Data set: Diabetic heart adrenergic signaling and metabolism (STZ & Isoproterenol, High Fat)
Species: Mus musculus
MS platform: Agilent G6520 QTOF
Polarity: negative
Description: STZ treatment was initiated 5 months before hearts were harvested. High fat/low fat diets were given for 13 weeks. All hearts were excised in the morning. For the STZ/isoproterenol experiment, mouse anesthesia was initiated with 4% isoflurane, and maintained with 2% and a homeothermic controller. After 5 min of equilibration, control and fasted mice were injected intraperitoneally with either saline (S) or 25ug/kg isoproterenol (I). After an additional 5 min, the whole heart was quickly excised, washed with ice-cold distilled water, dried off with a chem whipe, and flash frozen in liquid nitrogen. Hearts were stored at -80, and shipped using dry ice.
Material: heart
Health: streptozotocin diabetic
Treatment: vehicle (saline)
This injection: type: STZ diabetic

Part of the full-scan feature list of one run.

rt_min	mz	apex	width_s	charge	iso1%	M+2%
2.45	608.369	1.6e3	5	-	-	-
2.45	957.577	1.6e3	6	-	-	-
2.45	1103.675	1.5e3	6	1	52	-
2.45	470.295	1.4e3	6	-	-	-
2.45	299.250	1.2e3	6	-	-	-
2.45	545.302	1.1e3	11	-	-	-
2.45	546.301	1.0e3	11	-	-	-
2.45	944.579	9.5e2	5	-	-	-
2.45	1187.704	9.2e2	5	-	-	-
2.45	455.210	8.5e2	6	-	-	-
2.47	946.593	3.9e3	6	1	54	-
2.47	596.373	3.6e3	8	1	34	-
2.47	496.268	3.6e3	8	-	-	-
2.47	570.331	3.5e3	8	1	36	-
2.47	468.237	3.5e3	9	-	-	-
2.47	492.298	2.8e3	7	1	37	-
2.47	544.306	2.5e3	13	-	-	-
2.47	958.589	2.4e3	7	1	49	-
2.47	124.997	2.1e3	8	-	-	-
2.47	619.331	1.8e3	7	1	50	-
2.47	592.337	1.5e3	7	-	-	-
2.47	243.188	1.5e3	8	-	-	-
2.47	451.269	1.4e3	9	1	45	-
2.47	664.357	1.1e3	6	-	-	-
2.47	818.562	1.0e3	7	-	-	-
2.48	277.052	4.2e3	27	-	-	-
2.48	634.366	4.1e3	8	1	40	-
2.48	180.013	3.7e3	9	-	-	-
2.48	431.207	2.9e3	9	1	36	-
2.48	241.176	2.5e3	5	-	-	-
2.48	974.620	2.2e3	7	1	66	-
2.48	239.156	1.5e3	8	-	-	-
2.48	574.313	1.5e3	5	-	-	-
2.48	485.251	1.2e3	11	-	-	-
2.48	334.048	1.1e3	10	-	-	-
2.50	610.387	2.1e3	6	1	28	-
2.50	467.182	2.0e3	9	-	-	-
2.50	215.159	1.9e3	7	-	-	-
2.50	473.250	1.1e3	11	-	-	-
2.52	616.282	2.4e3	5	-	-	-
